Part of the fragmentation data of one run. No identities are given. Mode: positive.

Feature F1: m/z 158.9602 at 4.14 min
[141.0691, 29]
[128.0468, 79]
[127.0508, 27]
[116.0623, 43]
[115.0527, 56]
[91.0495, 26]
[89.0359, 91]
[77.0316, 36]
[75.0119, 35]
[72.9316, 100]
[71.9232, 53]
[63.0160, 65]
[62.0096, 55]
[55.9269, 30]

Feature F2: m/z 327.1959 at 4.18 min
[193.8727, 28]
[151.0333, 77]
[150.0090, 35]
[128.8724, 27]
[123.0420, 62]
[107.0877, 35]
[105.0310, 29]
[95.0463, 69]
[91.0514, 28]
[84.9555, 39]
[79.0144, 29]
[77.0316, 100]
[68.9930, 40]
[67.0488, 34]

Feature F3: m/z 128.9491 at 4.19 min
[127.0508, 35]
[102.0390, 31]
[89.0378, 29]
[78.0442, 20]
[77.0352, 59]
[76.0255, 22]
[75.0207, 22]
[74.0103, 50]
[72.9333, 36]
[63.0176, 26]
[62.0112, 19]
[61.0017, 38]
[59.9260, 28]
[57.9264, 100]

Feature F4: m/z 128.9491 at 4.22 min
[115.0417, 11]
[113.0401, 12]
[89.0359, 15]
[81.9349, 20]
[77.0316, 23]
[75.0225, 13]
[74.0068, 27]
[72.9316, 14]
[71.9267, 9]
[63.0160, 10]
[62.0128, 10]
[59.9260, 19]
[57.9295, 100]
[55.9254, 24]

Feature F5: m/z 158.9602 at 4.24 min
[128.0607, 21]
[116.0535, 11]
[115.0527, 28]
[102.0494, 9]
[91.0397, 12]
[89.0359, 65]
[77.0352, 20]
[72.9316, 100]
[71.9250, 20]
[65.0332, 12]
[63.0160, 25]
[62.0112, 22]
[61.0017, 14]
[55.9300, 16]

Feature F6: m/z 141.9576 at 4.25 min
[139.0544, 17]
[115.0505, 62]
[113.0379, 17]
[102.0432, 21]
[89.0359, 100]
[77.0316, 29]
[75.0190, 16]
[74.0121, 30]
[69.9259, 42]
[65.0316, 52]
[62.9738, 59]
[62.0096, 72]
[60.9794, 69]
[59.9245, 56]

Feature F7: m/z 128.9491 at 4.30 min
[126.0403, 32]
[115.0505, 41]
[89.0301, 29]
[81.9331, 27]
[80.9340, 41]
[77.0352, 40]
[75.0136, 39]
[74.0086, 39]
[72.9316, 32]
[63.0144, 29]
[62.0112, 39]
[59.9245, 48]
[57.9264, 100]
[54.9305, 39]

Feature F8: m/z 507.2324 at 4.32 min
[259.1725, 6]
[217.0540, 9]
[189.0569, 12]
[152.0433, 8]
[151.0383, 100]
[147.0440, 20]
[135.0421, 6]
[123.0420, 51]
[121.0280, 13]
[119.0484, 9]
[105.0666, 10]
[95.0843, 9]
[91.0495, 10]
[77.0334, 6]

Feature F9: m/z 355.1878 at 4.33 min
[151.0383, 100]
[128.0584, 14]
[123.0443, 41]
[121.0280, 18]
[105.0289, 21]
[95.0463, 52]
[93.0678, 12]
[91.0514, 29]
[89.0340, 33]
[79.0526, 17]
[77.0352, 54]
[68.9913, 12]
[67.0454, 16]
[65.0316, 15]

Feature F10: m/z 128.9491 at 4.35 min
[115.0570, 52]
[100.0295, 25]
[87.0296, 18]
[83.9270, 27]
[82.9289, 29]
[81.9331, 36]
[80.9359, 23]
[78.0406, 19]
[77.0352, 19]
[74.0121, 36]
[72.9333, 36]
[62.0048, 62]
[59.9260, 40]
[57.9279, 100]

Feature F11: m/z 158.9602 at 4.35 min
[128.0630, 40]
[127.0508, 27]
[115.0548, 22]
[103.0461, 42]
[91.0456, 18]
[90.0389, 16]
[89.0320, 78]
[79.9357, 19]
[77.0334, 34]
[72.9333, 100]
[71.9267, 23]
[63.0176, 45]
[62.0096, 39]
[61.0001, 22]

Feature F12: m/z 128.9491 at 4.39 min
[115.0548, 28]
[83.9307, 24]
[81.9312, 33]
[77.0334, 36]
[76.0237, 14]
[75.0172, 15]
[74.0103, 51]
[72.9316, 51]
[71.9371, 17]
[63.0127, 12]
[62.0096, 13]
[59.9260, 42]
[57.9279, 100]
[55.9269, 29]

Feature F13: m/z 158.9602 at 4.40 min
[128.0561, 22]
[115.0527, 34]
[102.0432, 13]
[91.0514, 60]
[90.0389, 13]
[89.0340, 38]
[77.0352, 27]
[72.9333, 100]
[71.9232, 39]
[63.0176, 64]
[62.0112, 37]
[61.0001, 27]
[56.9369, 18]
[55.9284, 22]

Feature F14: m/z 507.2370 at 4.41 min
[165.0542, 9]
[161.0593, 9]
[152.0433, 8]
[151.0383, 100]
[147.0440, 35]
[139.0399, 13]
[135.0421, 8]
[123.0420, 79]
[121.0258, 9]
[119.0462, 17]
[105.0687, 8]
[95.0843, 9]
[91.0495, 12]
[77.0334, 10]

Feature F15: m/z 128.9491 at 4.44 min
[127.0346, 29]
[115.0505, 19]
[98.9559, 30]
[81.9331, 20]
[76.9274, 22]
[74.9357, 25]
[74.0103, 26]
[72.9316, 34]
[71.9180, 23]
[60.9985, 24]
[59.9260, 43]
[57.9264, 100]
[55.9300, 42]
[54.9290, 22]

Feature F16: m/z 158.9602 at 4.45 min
[128.0653, 36]
[115.0527, 20]
[90.0428, 28]
[89.0359, 100]
[78.0352, 49]
[77.0334, 65]
[74.0086, 27]
[72.9316, 92]
[71.9232, 22]
[63.0160, 61]
[62.0080, 83]
[60.9969, 36]
[59.9815, 22]
[55.9284, 35]

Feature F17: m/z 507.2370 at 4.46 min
[189.0513, 9]
[163.0337, 10]
[161.0567, 12]
[152.0408, 14]
[151.0383, 100]
[147.0415, 33]
[135.0421, 9]
[123.0420, 69]
[121.0280, 11]
[119.0462, 17]
[105.0666, 11]
[95.0783, 12]
[91.0514, 15]
[79.0490, 9]

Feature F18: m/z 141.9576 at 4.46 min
[115.0439, 67]
[113.0401, 7]
[102.0432, 15]
[90.0408, 14]
[89.0320, 14]
[83.9195, 14]
[77.0334, 15]
[74.0103, 13]
[67.9297, 11]
[65.0316, 13]
[62.9754, 100]
[60.9825, 77]
[59.9229, 66]
[57.9264, 14]

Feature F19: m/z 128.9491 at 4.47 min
[98.9580, 27]
[89.0340, 22]
[88.0212, 29]
[81.9331, 31]
[78.0442, 42]
[76.0184, 22]
[74.0121, 18]
[72.9333, 32]
[71.9285, 30]
[67.9314, 44]
[62.0096, 21]
[59.9245, 53]
[57.9326, 100]
[55.9269, 33]

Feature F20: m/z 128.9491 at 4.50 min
[126.0472, 45]
[115.0548, 44]
[98.0177, 40]
[89.0340, 81]
[86.0075, 46]
[85.0046, 51]
[77.0334, 79]
[76.0237, 41]
[75.0119, 36]
[74.0086, 100]
[63.0209, 48]
[61.0017, 42]
[59.9245, 49]
[57.9279, 69]

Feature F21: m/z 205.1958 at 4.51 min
[119.0842, 12]
[117.0697, 10]
[115.0527, 18]
[105.0666, 22]
[103.0502, 9]
[93.0658, 6]
[92.0539, 9]
[91.0495, 78]
[84.9574, 10]
[79.0490, 27]
[78.0370, 14]
[77.0334, 100]
[67.0488, 10]
[65.0316, 17]

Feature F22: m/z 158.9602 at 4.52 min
[128.0607, 76]
[127.0554, 30]
[116.0579, 25]
[115.0505, 97]
[102.0473, 38]
[91.0495, 82]
[89.0340, 46]
[78.0406, 28]
[77.0334, 100]
[75.0190, 14]
[72.9333, 20]
[65.0332, 29]
[63.0160, 24]
[62.0048, 19]

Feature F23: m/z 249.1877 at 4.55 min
[141.0691, 6]
[129.0676, 7]
[128.0607, 17]
[117.0675, 11]
[115.0527, 21]
[105.0687, 20]
[103.0523, 18]
[91.0514, 100]
[82.0368, 7]
[81.0298, 10]
[79.0490, 25]
[78.0406, 10]
[77.0334, 87]
[65.0332, 19]

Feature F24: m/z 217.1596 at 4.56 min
[141.0691, 23]
[129.0676, 22]
[128.0607, 57]
[127.0531, 20]
[117.0697, 16]
[116.0579, 17]
[115.0527, 70]
[105.0666, 20]
[103.0523, 27]
[91.0514, 100]
[79.0490, 26]
[78.0424, 18]
[77.0352, 75]
[65.0332, 24]

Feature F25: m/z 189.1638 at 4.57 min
[129.0676, 19]
[128.0607, 27]
[117.0675, 15]
[116.0623, 15]
[115.0527, 66]
[108.9016, 55]
[106.9014, 56]
[103.0523, 17]
[93.0559, 16]
[92.0519, 16]
[91.0514, 100]
[79.0490, 28]
[77.0334, 88]
[65.0332, 36]

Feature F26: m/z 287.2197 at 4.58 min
[157.9763, 69]
[139.8639, 43]
[129.0607, 70]
[115.0592, 29]
[111.8856, 52]
[99.9232, 51]
[95.0443, 29]
[91.0475, 100]
[89.0378, 52]
[84.9518, 49]
[79.0526, 45]
[78.0316, 32]
[77.0352, 91]
[68.9930, 30]

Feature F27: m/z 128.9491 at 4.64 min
[115.0527, 13]
[98.9580, 15]
[89.0417, 13]
[83.9326, 13]
[81.9349, 13]
[80.9322, 30]
[77.0352, 21]
[74.0103, 40]
[72.9281, 51]
[71.9267, 19]
[62.9689, 34]
[62.0112, 14]
[59.9245, 36]
[57.9295, 100]

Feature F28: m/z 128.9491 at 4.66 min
[115.0483, 73]
[86.0075, 72]
[83.9307, 24]
[81.9275, 56]
[77.0334, 20]
[75.0172, 46]
[74.0086, 21]
[72.9264, 39]
[71.9163, 47]
[63.0144, 59]
[62.0096, 21]
[59.9260, 43]
[57.9279, 100]
[55.9284, 44]

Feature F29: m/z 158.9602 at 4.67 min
[128.0630, 16]
[115.0570, 11]
[91.0534, 19]
[90.0408, 18]
[89.0359, 100]
[77.0352, 19]
[75.0119, 19]
[74.0121, 10]
[72.9316, 55]
[71.9250, 13]
[63.0176, 57]
[62.0096, 26]
[61.0001, 16]
[55.9269, 16]

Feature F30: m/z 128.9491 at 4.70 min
[115.0505, 46]
[98.9621, 28]
[97.9469, 54]
[89.0340, 32]
[86.0094, 57]
[85.0084, 39]
[81.9331, 40]
[77.0334, 59]
[74.0103, 100]
[72.9351, 47]
[62.0112, 32]
[59.9245, 50]
[57.9279, 83]
[55.9300, 27]

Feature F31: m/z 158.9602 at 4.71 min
[128.0607, 21]
[115.0483, 19]
[102.0411, 13]
[92.0539, 29]
[90.0447, 13]
[89.0359, 100]
[77.0334, 21]
[75.0207, 11]
[72.9298, 51]
[71.9215, 13]
[63.0160, 67]
[62.0096, 31]
[61.0033, 29]
[55.9284, 22]

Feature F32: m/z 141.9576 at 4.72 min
[128.0584, 13]
[126.0426, 12]
[115.0548, 35]
[102.0432, 23]
[89.0359, 39]
[77.0334, 30]
[75.0190, 13]
[74.0086, 19]
[67.9297, 26]
[62.9738, 53]
[62.0064, 20]
[60.9810, 100]
[59.9229, 78]
[57.9279, 14]

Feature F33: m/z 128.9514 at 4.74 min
[115.0505, 18]
[89.0340, 35]
[85.9240, 18]
[81.9331, 26]
[78.0406, 23]
[77.0334, 43]
[74.9321, 22]
[74.0138, 100]
[72.9333, 46]
[67.9297, 35]
[65.0299, 29]
[61.0017, 43]
[59.9229, 43]
[57.9279, 64]

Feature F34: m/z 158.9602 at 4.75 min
[128.0653, 18]
[115.0527, 14]
[91.0495, 8]
[90.0447, 11]
[89.0340, 100]
[78.0388, 13]
[77.0334, 19]
[75.0190, 11]
[74.0086, 16]
[72.9333, 49]
[63.0176, 52]
[62.0064, 21]
[61.0001, 18]
[55.9284, 23]

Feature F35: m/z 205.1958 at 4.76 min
[177.0738, 37]
[128.0584, 26]
[120.9515, 44]
[115.0505, 27]
[105.0687, 92]
[103.0482, 28]
[92.0598, 23]
[91.0495, 100]
[84.9574, 84]
[79.0526, 29]
[78.0370, 20]
[77.0316, 98]
[65.0316, 23]
[60.9810, 44]

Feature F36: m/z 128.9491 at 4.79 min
[115.0483, 31]
[89.0301, 72]
[86.0075, 19]
[81.9349, 16]
[77.0334, 27]
[76.0201, 100]
[75.0136, 15]
[74.0121, 24]
[72.9351, 24]
[67.9212, 20]
[63.0144, 26]
[62.0080, 34]
[61.0001, 24]
[59.9926, 27]

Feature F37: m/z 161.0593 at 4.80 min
[92.0146, 4]
[90.0408, 13]
[89.0359, 100]
[77.0352, 12]
[75.0172, 10]
[74.0103, 12]
[64.0206, 6]
[63.0176, 50]
[62.0096, 21]
[60.9985, 13]

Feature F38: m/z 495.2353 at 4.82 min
[233.9722, 44]
[202.1414, 36]
[163.0441, 41]
[147.0763, 75]
[133.0639, 27]
[129.0676, 27]
[123.0761, 29]
[120.0777, 26]
[119.0842, 100]
[117.0675, 37]
[105.0666, 33]
[103.0502, 31]
[91.0514, 87]
[85.0612, 48]

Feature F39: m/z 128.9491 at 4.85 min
[123.9653, 33]
[98.9539, 29]
[89.0359, 41]
[81.9331, 29]
[77.0316, 18]
[76.9238, 16]
[74.0086, 45]
[72.9264, 89]
[71.9250, 32]
[67.9330, 15]
[62.0080, 16]
[61.0017, 15]
[59.9245, 42]
[57.9248, 100]

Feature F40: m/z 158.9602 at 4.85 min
[145.0707, 13]
[115.0570, 12]
[92.0225, 12]
[90.0408, 16]
[89.0359, 100]
[77.0387, 16]
[74.0103, 19]
[72.9316, 63]
[71.9232, 13]
[64.0239, 11]
[63.0160, 54]
[62.0064, 33]
[61.0017, 24]
[55.9269, 15]

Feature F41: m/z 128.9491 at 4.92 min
[126.0495, 22]
[102.0411, 18]
[81.9312, 19]
[80.9304, 23]
[77.0352, 34]
[76.0255, 19]
[74.9304, 21]
[74.0015, 14]
[72.9333, 40]
[71.9267, 25]
[63.0209, 36]
[59.9260, 58]
[57.9279, 100]
[55.9269, 30]

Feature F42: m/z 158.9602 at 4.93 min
[128.0653, 7]
[115.0548, 12]
[91.0534, 9]
[90.0389, 8]
[89.0340, 70]
[77.0262, 9]
[74.0138, 14]
[72.9333, 100]
[71.9232, 17]
[63.0192, 30]
[62.0096, 35]
[61.0001, 15]
[58.9259, 38]
[55.9284, 26]

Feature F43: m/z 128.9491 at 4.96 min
[102.0473, 29]
[98.9559, 41]
[97.0014, 36]
[87.0162, 35]
[86.0150, 30]
[83.9345, 35]
[81.9331, 85]
[80.9377, 52]
[74.0121, 41]
[72.9333, 94]
[71.9337, 96]
[67.9229, 27]
[59.9229, 100]
[57.9326, 78]

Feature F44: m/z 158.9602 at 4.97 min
[128.0676, 14]
[115.0527, 21]
[113.9600, 13]
[89.0301, 82]
[77.0352, 28]
[74.0033, 21]
[72.9316, 100]
[71.9232, 46]
[64.0288, 24]
[63.0192, 61]
[62.0096, 36]
[60.9953, 48]
[59.9245, 17]
[55.9269, 23]

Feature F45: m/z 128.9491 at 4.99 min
[81.9275, 59]
[77.0280, 52]
[74.9286, 30]
[74.0138, 48]
[72.9298, 46]
[71.9232, 56]
[70.9374, 39]
[68.9386, 27]
[67.9280, 58]
[63.0095, 36]
[59.9245, 49]
[57.9279, 100]
[55.9162, 29]
[54.9320, 46]

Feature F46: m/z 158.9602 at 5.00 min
[128.0607, 9]
[102.0411, 18]
[90.0408, 12]
[89.0359, 77]
[87.0143, 15]
[77.0298, 9]
[75.0172, 11]
[74.0086, 9]
[72.9333, 100]
[71.9232, 25]
[63.0144, 60]
[62.0096, 58]
[61.0017, 29]
[55.9269, 26]

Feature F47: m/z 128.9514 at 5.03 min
[86.0037, 22]
[83.9326, 18]
[81.9349, 65]
[76.9292, 23]
[75.9434, 14]
[75.0154, 14]
[74.0086, 37]
[72.9281, 22]
[71.9267, 27]
[65.9673, 16]
[60.9794, 20]
[59.9229, 100]
[57.9248, 84]
[55.9300, 21]

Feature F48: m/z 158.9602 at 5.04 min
[115.0527, 9]
[110.0169, 5]
[102.0349, 11]
[90.0214, 10]
[89.0340, 40]
[77.0352, 8]
[74.0103, 8]
[72.9316, 100]
[71.9250, 16]
[64.0206, 4]
[63.0144, 24]
[62.0096, 13]
[61.0017, 13]
[55.9254, 19]

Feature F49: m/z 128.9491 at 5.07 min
[98.9600, 32]
[83.9326, 40]
[81.9331, 66]
[77.0334, 67]
[74.9339, 34]
[72.9316, 100]
[71.9285, 89]
[69.9293, 33]
[59.9276, 95]
[57.9310, 91]
[55.9269, 55]
[54.9350, 85]

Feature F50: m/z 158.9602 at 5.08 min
[139.0447, 55]
[115.0461, 15]
[90.0389, 16]
[89.0359, 58]
[77.0298, 15]
[75.0225, 13]
[74.0103, 12]
[72.9333, 100]
[71.9267, 20]
[63.0176, 58]
[62.0080, 24]
[61.0017, 15]
[57.9232, 17]
[55.9269, 55]

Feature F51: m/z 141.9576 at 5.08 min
[128.0561, 8]
[115.0483, 8]
[114.0430, 9]
[89.0262, 16]
[84.9178, 8]
[83.9232, 12]
[67.9297, 8]
[65.0316, 7]
[62.9770, 46]
[61.9226, 8]
[60.9810, 100]
[59.9229, 53]
[57.9279, 9]
[56.9554, 7]

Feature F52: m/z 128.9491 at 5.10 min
[126.0472, 15]
[98.9621, 22]
[83.9363, 28]
[81.9349, 26]
[80.9340, 15]
[77.0352, 21]
[74.9304, 21]
[72.9281, 56]
[71.9232, 51]
[68.9505, 23]
[67.9297, 43]
[59.9229, 52]
[57.9279, 100]
[56.9292, 38]

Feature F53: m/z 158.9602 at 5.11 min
[128.0653, 11]
[115.0527, 10]
[92.0500, 20]
[90.0408, 11]
[89.0359, 100]
[77.0334, 19]
[74.0103, 12]
[72.9333, 83]
[71.9250, 16]
[63.0160, 47]
[62.0096, 34]
[60.9746, 27]
[59.9245, 9]
[55.9284, 33]

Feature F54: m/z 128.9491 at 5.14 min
[98.9600, 19]
[98.0157, 25]
[89.0398, 26]
[85.9316, 27]
[81.9349, 82]
[77.0352, 32]
[74.9321, 68]
[74.0103, 85]
[72.9333, 63]
[71.9337, 33]
[67.9432, 67]
[59.9260, 55]
[57.9279, 100]
[55.9315, 56]

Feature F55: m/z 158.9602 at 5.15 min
[115.0505, 8]
[102.0432, 10]
[90.0331, 24]
[89.0340, 100]
[77.0352, 16]
[75.0207, 11]
[74.0086, 13]
[72.9333, 46]
[71.9250, 11]
[63.0160, 44]
[62.0096, 24]
[61.0017, 24]
[59.9165, 5]
[55.9269, 21]

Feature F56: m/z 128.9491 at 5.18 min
[102.0452, 29]
[98.9580, 50]
[83.9345, 38]
[81.9349, 47]
[76.0130, 54]
[74.9357, 45]
[74.0103, 43]
[72.9316, 32]
[71.9267, 52]
[61.9130, 29]
[59.9245, 46]
[57.9279, 100]
[56.9740, 59]
[55.9315, 32]

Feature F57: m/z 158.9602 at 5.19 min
[90.0389, 16]
[89.0320, 100]
[77.0334, 9]
[75.0154, 12]
[74.0086, 11]
[72.9333, 87]
[71.9215, 14]
[63.0176, 54]
[62.0080, 36]
[61.0017, 18]
[59.9878, 7]
[55.9254, 39]
[53.9310, 7]
[50.0060, 8]

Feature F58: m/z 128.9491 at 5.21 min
[102.0494, 20]
[98.9559, 84]
[85.9297, 30]
[83.9326, 27]
[81.9331, 53]
[80.9359, 70]
[75.0154, 18]
[72.9298, 46]
[71.9232, 39]
[68.9454, 18]
[67.9297, 25]
[59.9213, 47]
[57.9279, 100]
[51.9360, 32]

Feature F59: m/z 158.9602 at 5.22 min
[132.0909, 5]
[128.0537, 8]
[89.0340, 52]
[87.0219, 6]
[78.0424, 5]
[77.0405, 11]
[75.0136, 10]
[72.9316, 100]
[71.9267, 13]
[63.0176, 23]
[62.0096, 23]
[61.0001, 19]
[59.9260, 9]
[55.9254, 25]

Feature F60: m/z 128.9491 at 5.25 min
[98.9600, 35]
[91.9538, 44]
[89.0320, 54]
[86.0094, 27]
[81.9331, 67]
[74.9286, 28]
[74.0086, 32]
[72.9316, 100]
[71.9267, 34]
[69.9293, 69]
[61.0001, 24]
[59.9229, 30]
[57.9279, 76]
[55.9269, 39]

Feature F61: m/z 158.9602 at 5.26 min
[128.0653, 10]
[127.0485, 32]
[115.0527, 5]
[90.9382, 12]
[89.0359, 39]
[76.9238, 9]
[73.9294, 14]
[72.9333, 100]
[71.9250, 26]
[64.0206, 10]
[63.0160, 32]
[62.0112, 16]
[61.0001, 9]
[55.9284, 19]

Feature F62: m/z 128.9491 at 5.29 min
[98.9559, 39]
[86.9380, 12]
[83.9363, 13]
[81.9331, 95]
[80.9377, 28]
[74.0103, 38]
[72.9229, 33]
[71.8799, 100]
[70.9357, 12]
[62.0048, 12]
[60.9857, 12]
[59.9245, 25]
[57.9295, 73]
[55.9269, 14]

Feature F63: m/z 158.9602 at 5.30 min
[128.0630, 17]
[127.0623, 16]
[103.0502, 14]
[91.0534, 12]
[89.0320, 46]
[77.0298, 11]
[73.9311, 14]
[72.9333, 100]
[71.9215, 37]
[63.0160, 32]
[62.0096, 21]
[61.0017, 34]
[59.9276, 11]
[55.9223, 22]

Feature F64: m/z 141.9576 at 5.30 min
[126.0426, 6]
[115.0527, 15]
[113.0771, 23]
[102.0432, 9]
[89.0320, 13]
[83.9270, 10]
[67.9297, 17]
[63.9192, 8]
[62.9770, 65]
[61.9162, 43]
[60.9794, 100]
[59.9245, 86]
[57.9295, 13]
[55.9239, 5]

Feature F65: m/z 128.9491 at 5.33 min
[102.0473, 62]
[100.9526, 17]
[98.9600, 41]
[84.9405, 16]
[81.9349, 100]
[80.9911, 16]
[76.9292, 49]
[72.9281, 66]
[71.9285, 36]
[70.9288, 16]
[60.9794, 24]
[59.9229, 54]
[57.9279, 73]
[55.9284, 33]

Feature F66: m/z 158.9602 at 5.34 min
[128.0607, 15]
[127.0508, 10]
[115.0505, 12]
[89.0282, 53]
[86.0150, 9]
[77.0334, 20]
[75.0154, 10]
[72.9333, 100]
[71.9267, 46]
[63.0176, 36]
[62.0064, 57]
[60.9969, 25]
[59.9245, 11]
[55.9284, 49]

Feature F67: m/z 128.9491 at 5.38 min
[115.0636, 23]
[98.9600, 23]
[84.9405, 24]
[83.9326, 21]
[81.9238, 30]
[80.9340, 40]
[76.9274, 81]
[74.9339, 28]
[74.0103, 34]
[72.9316, 69]
[71.9250, 25]
[67.9330, 26]
[59.9213, 57]
[57.9279, 100]

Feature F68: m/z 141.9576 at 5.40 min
[128.0584, 8]
[89.0340, 11]
[88.0270, 20]
[83.9270, 12]
[77.0369, 9]
[75.0136, 8]
[72.9351, 10]
[67.9263, 27]
[63.9208, 8]
[62.9738, 74]
[61.9258, 8]
[60.9794, 100]
[59.9229, 65]
[57.9295, 9]

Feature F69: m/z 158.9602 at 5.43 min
[128.0630, 24]
[115.0505, 15]
[90.0408, 27]
[89.0340, 49]
[87.0124, 12]
[77.0334, 14]
[74.0121, 13]
[72.9316, 100]
[71.9267, 17]
[63.0160, 39]
[62.0096, 36]
[61.0017, 23]
[57.9248, 25]
[55.9284, 23]

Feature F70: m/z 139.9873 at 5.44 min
[98.9580, 12]
[90.0408, 7]
[80.9690, 15]
[78.9235, 10]
[76.0184, 11]
[67.9280, 18]
[62.9510, 48]
[62.0080, 5]
[60.9794, 38]
[59.9229, 55]
[58.9290, 8]
[57.9264, 100]
[56.9585, 6]
[55.9300, 14]

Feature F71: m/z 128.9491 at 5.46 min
[99.0252, 12]
[95.9462, 30]
[85.9354, 16]
[83.9307, 30]
[81.9275, 21]
[78.0352, 13]
[77.0352, 14]
[76.0201, 27]
[74.9321, 17]
[73.9294, 21]
[72.9281, 20]
[67.9314, 13]
[59.9213, 19]
[57.9295, 100]

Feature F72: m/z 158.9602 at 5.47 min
[128.0607, 19]
[127.0531, 8]
[102.0432, 8]
[90.0389, 13]
[89.0340, 100]
[77.0352, 27]
[75.0190, 10]
[74.0138, 18]
[72.9316, 49]
[71.9250, 14]
[63.0144, 45]
[62.0064, 28]
[60.9953, 35]
[55.9300, 13]

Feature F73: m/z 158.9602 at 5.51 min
[115.0527, 8]
[91.0495, 6]
[90.0389, 15]
[89.0340, 100]
[77.0369, 16]
[75.0190, 12]
[74.0103, 15]
[72.9316, 23]
[65.0266, 7]
[64.0223, 13]
[63.0160, 54]
[62.0080, 26]
[61.0001, 11]
[55.9300, 10]

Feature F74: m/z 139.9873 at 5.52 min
[115.0527, 5]
[89.0417, 9]
[86.0075, 6]
[83.9270, 6]
[80.9690, 11]
[75.0154, 23]
[67.9297, 17]
[63.9355, 4]
[62.9575, 35]
[61.9242, 5]
[60.9794, 28]
[59.9229, 45]
[57.9279, 100]
[56.9539, 5]

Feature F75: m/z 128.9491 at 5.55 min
[100.9567, 24]
[98.9559, 28]
[97.9529, 25]
[89.0340, 22]
[83.9345, 30]
[81.9349, 32]
[80.9359, 23]
[74.0068, 30]
[72.9281, 27]
[70.0337, 21]
[61.0033, 44]
[59.9260, 43]
[57.9279, 100]
[56.9338, 37]

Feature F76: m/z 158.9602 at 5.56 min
[115.0505, 7]
[91.0514, 4]
[90.0428, 11]
[89.0359, 100]
[77.0352, 10]
[75.0154, 9]
[74.0103, 12]
[72.9316, 14]
[71.9250, 6]
[65.0316, 4]
[64.0239, 4]
[63.0176, 45]
[62.0096, 14]
[61.0001, 13]

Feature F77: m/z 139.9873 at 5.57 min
[115.0505, 14]
[89.0340, 10]
[85.9278, 9]
[83.9270, 10]
[80.9672, 12]
[75.0207, 16]
[74.0103, 16]
[67.9263, 15]
[65.0299, 14]
[62.9575, 19]
[62.0096, 10]
[60.9825, 27]
[59.9229, 70]
[57.9295, 100]

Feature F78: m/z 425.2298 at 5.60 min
[161.0593, 32]
[145.1003, 11]
[133.0639, 100]
[131.0839, 15]
[129.0699, 11]
[118.0392, 30]
[117.0675, 21]
[115.0527, 14]
[105.0666, 29]
[103.0523, 24]
[91.0514, 41]
[90.0428, 13]
[79.0508, 19]
[77.0352, 21]

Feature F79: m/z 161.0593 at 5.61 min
[90.0408, 10]
[89.0340, 100]
[77.0334, 10]
[75.0190, 8]
[74.0103, 13]
[64.0239, 5]
[63.0160, 41]
[62.0080, 17]
[61.0017, 7]

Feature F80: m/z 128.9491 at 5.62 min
[115.0505, 21]
[89.0301, 68]
[86.0075, 33]
[85.0008, 18]
[80.9414, 22]
[77.0316, 35]
[74.0121, 56]
[72.9333, 40]
[63.0160, 50]
[62.0096, 35]
[61.0017, 18]
[59.9245, 23]
[57.9264, 100]
[55.9239, 19]

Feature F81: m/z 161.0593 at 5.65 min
[124.9675, 4]
[90.0408, 18]
[89.0340, 100]
[77.0352, 13]
[75.0190, 9]
[74.0068, 11]
[64.0206, 6]
[63.0160, 49]
[62.0096, 34]
[61.0017, 16]
[59.9942, 5]

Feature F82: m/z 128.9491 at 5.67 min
[102.0432, 18]
[100.9567, 87]
[98.9621, 33]
[89.0340, 13]
[81.9331, 24]
[80.9396, 58]
[77.0280, 16]
[76.0273, 30]
[73.9945, 71]
[72.9298, 23]
[71.9267, 41]
[59.9213, 34]
[57.9279, 100]
[55.9254, 13]

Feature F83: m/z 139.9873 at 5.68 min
[115.0527, 12]
[89.0320, 14]
[86.0188, 9]
[84.9348, 5]
[83.9270, 4]
[80.9690, 11]
[76.9274, 5]
[67.9212, 21]
[62.9526, 27]
[60.9794, 22]
[59.9229, 48]
[58.9212, 13]
[57.9279, 100]
[53.9295, 29]

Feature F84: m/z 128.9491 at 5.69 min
[98.9580, 39]
[83.9363, 12]
[81.9349, 15]
[80.9377, 14]
[74.9304, 10]
[72.9298, 9]
[71.9319, 12]
[67.9314, 11]
[65.0283, 12]
[63.0192, 10]
[62.0080, 7]
[59.9245, 35]
[57.9232, 100]
[55.9269, 16]

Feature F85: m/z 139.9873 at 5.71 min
[115.0548, 25]
[90.9148, 8]
[89.0340, 19]
[80.9690, 10]
[74.0121, 39]
[68.9335, 11]
[67.9314, 9]
[62.9526, 25]
[61.9194, 7]
[60.9778, 14]
[59.9245, 44]
[58.9353, 7]
[57.9264, 100]

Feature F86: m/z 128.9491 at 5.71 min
[98.9600, 31]
[83.9345, 13]
[81.9349, 35]
[80.9340, 21]
[78.0388, 15]
[77.0369, 14]
[75.0172, 14]
[74.0103, 15]
[63.0160, 20]
[61.0049, 14]
[59.9245, 58]
[57.9248, 100]
[55.9239, 15]
[54.9335, 20]

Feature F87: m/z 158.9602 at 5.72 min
[128.0561, 13]
[115.0548, 12]
[92.0225, 7]
[90.0408, 23]
[89.0340, 100]
[77.0352, 34]
[75.0190, 15]
[74.0121, 27]
[72.9333, 20]
[65.0332, 8]
[63.0176, 62]
[62.0080, 29]
[61.0017, 13]
[51.0066, 8]

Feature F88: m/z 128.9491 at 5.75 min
[83.9270, 28]
[81.9312, 10]
[77.9358, 9]
[74.9286, 10]
[74.0086, 12]
[72.9281, 20]
[71.9371, 17]
[67.9314, 10]
[63.0192, 13]
[62.0064, 10]
[59.9197, 34]
[57.9279, 100]
[55.9269, 11]
[51.0695, 39]

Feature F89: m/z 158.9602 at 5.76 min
[115.0483, 8]
[90.0389, 19]
[89.0340, 100]
[86.0094, 6]
[77.0369, 14]
[74.0121, 10]
[72.9351, 23]
[71.9232, 6]
[70.9271, 11]
[63.0160, 47]
[62.0080, 28]
[61.0001, 27]
[59.9213, 21]
[55.9284, 11]

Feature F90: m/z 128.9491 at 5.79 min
[102.0432, 14]
[98.9580, 12]
[89.0340, 20]
[86.0094, 10]
[83.9288, 22]
[81.9331, 11]
[80.9359, 14]
[76.9256, 21]
[74.9339, 9]
[71.9354, 10]
[62.0064, 11]
[59.9229, 56]
[57.9295, 100]
[55.9300, 13]

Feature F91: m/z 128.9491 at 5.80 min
[100.9506, 30]
[98.9600, 15]
[87.0105, 7]
[86.0113, 7]
[83.9326, 9]
[81.9331, 34]
[78.0460, 8]
[74.0033, 17]
[72.9298, 9]
[71.9337, 9]
[70.9391, 9]
[59.9229, 44]
[57.9295, 100]
[55.9269, 8]

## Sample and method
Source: Tasmannia piperita
MS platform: Xevo G2 XS Tof
Preparation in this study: Plant extract analysed by UPLC-QTOF (Xevo G2 XS) in data-dependent acquisition mode.
Material: plant extract
Method: collision energy ramp 45-60 V
Project: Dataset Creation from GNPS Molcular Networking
